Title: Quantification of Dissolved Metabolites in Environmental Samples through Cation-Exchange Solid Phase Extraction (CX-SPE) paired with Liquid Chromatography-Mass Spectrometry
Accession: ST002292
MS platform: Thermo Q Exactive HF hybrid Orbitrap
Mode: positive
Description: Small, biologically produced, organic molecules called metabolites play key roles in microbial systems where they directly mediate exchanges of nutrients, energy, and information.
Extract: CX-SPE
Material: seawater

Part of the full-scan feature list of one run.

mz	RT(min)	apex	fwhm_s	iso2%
163.039	2.45	1.7e4	9	-
120.066	2.46	3.4e4	38	-
506.225	2.46	1.9e4	13	-
233.112	2.46	1.6e4	7	-
505.120	2.48	3.0e4	36	-
452.321	2.48	2.1e4	21	-
616.264	2.48	1.8e4	8	-
61.061	2.49	2.4e4	38	-
385.197	2.49	2.4e4	20	-
84.058	2.49	1.7e4	7	-
135.044	2.49	1.7e4	10	-
289.176	2.51	1.8e4	16	-
340.123	2.52	3.1e4	40	-
403.234	2.52	2.2e4	34	-
166.975	2.54	6.6e4	61	-
173.071	2.54	4.2e4	57	-
474.144	2.54	3.7e4	36	-
115.123	2.54	2.7e4	142	-
156.138	2.54	2.4e4	10	-
227.312	2.54	2.3e4	10	-
245.079	2.54	2.1e4	31	-
86.097	2.54	1.9e4	11	-
217.089	2.54	1.7e4	13	-
216.124	2.56	2.1e4	7	-
119.086	2.56	1.3e4	7	-
368.600	2.57	2.7e4	4	-
179.126	2.57	2.1e4	19	-
108.056	2.57	1.7e4	17	-
493.327	2.57	1.6e4	13	-
140.143	2.57	1.4e4	9	-
97.048	2.59	3.7e4	13	-
126.078	2.60	3.8e4	38	-
158.096	2.60	2.5e4	185	-
314.018	2.60	1.8e4	10	-
163.087	2.60	1.5e4	8	-
68.050	2.62	2.9e4	244	-
245.095	2.62	1.9e4	26	-
256.176	2.62	1.8e4	6	-
228.215	2.62	1.5e4	7	-
135.102	2.63	2.4e4	5	-
512.503	2.63	2.3e4	23	-
202.108	2.63	1.7e4	9	-
503.124	2.65	7.7e4	36	-
319.055	2.65	2.1e4	16	-
388.254	2.65	1.8e4	7	-
242.285	2.65	1.7e4	11	-
695.145	2.65	1.5e4	9	-
67.030	2.66	1.5e4	8	-
275.104	2.68	2.0e4	8	-
148.097	2.68	1.9e4	9	-
536.165	2.68	1.9e4	24	-
211.107	2.68	1.6e4	5	-
506.039	2.70	2.2e4	24	-
183.102	2.70	1.9e4	7	-
164.136	2.70	1.7e4	12	-
255.207	2.70	1.7e4	13	-
178.058	2.71	3.1e4	113	-
198.185	2.71	2.6e4	27	-
156.065	2.71	2.2e4	12	-
182.190	2.71	2.1e4	13	-
161.096	2.71	2.0e4	12	-
175.098	2.71	1.9e4	5	-
207.124	2.74	1.9e4	20	-
416.215	2.74	1.7e4	10	-
146.060	2.76	7.9e4	23	-
261.160	2.76	2.3e4	10	-
220.169	2.76	1.9e4	20	-
144.081	2.76	1.9e4	5	-
352.047	2.76	1.8e4	8	-
82.945	2.76	1.7e4	9	-
220.133	2.77	2.8e4	186	-
144.927	2.77	2.6e4	40	-
341.104	2.79	7.2e4	171	-
93.034	2.79	3.5e4	138	-
339.264	2.79	2.8e4	86	-
217.107	2.79	2.6e4	78	-
173.092	2.79	2.4e4	33	-
151.033	2.79	2.4e4	29	-
439.211	2.79	2.0e4	10	-
230.118	2.79	1.8e4	6	-
102.055	2.79	1.7e4	7	-
141.066	2.79	1.7e4	19	-
294.032	2.81	3.9e4	152	-
178.986	2.81	2.6e4	65	-
272.103	2.81	2.3e4	23	-
216.066	2.81	2.0e4	11	-
335.978	2.81	1.5e4	7	-
371.229	2.82	2.4e4	32	-
234.185	2.82	2.2e4	13	-
397.398	2.82	1.8e4	8	-
188.071	2.82	1.7e4	13	-
224.100	2.84	2.7e4	61	-
445.029	2.85	3.2e4	9	-
339.921	2.85	2.8e4	15	-
121.076	2.85	1.7e4	8	-
416.020	2.87	6.7e4	13	-
152.948	2.87	3.7e4	10	-
279.950	2.87	3.7e4	5	-
620.943	2.87	3.5e4	19	-
277.952	2.87	2.9e4	5	-
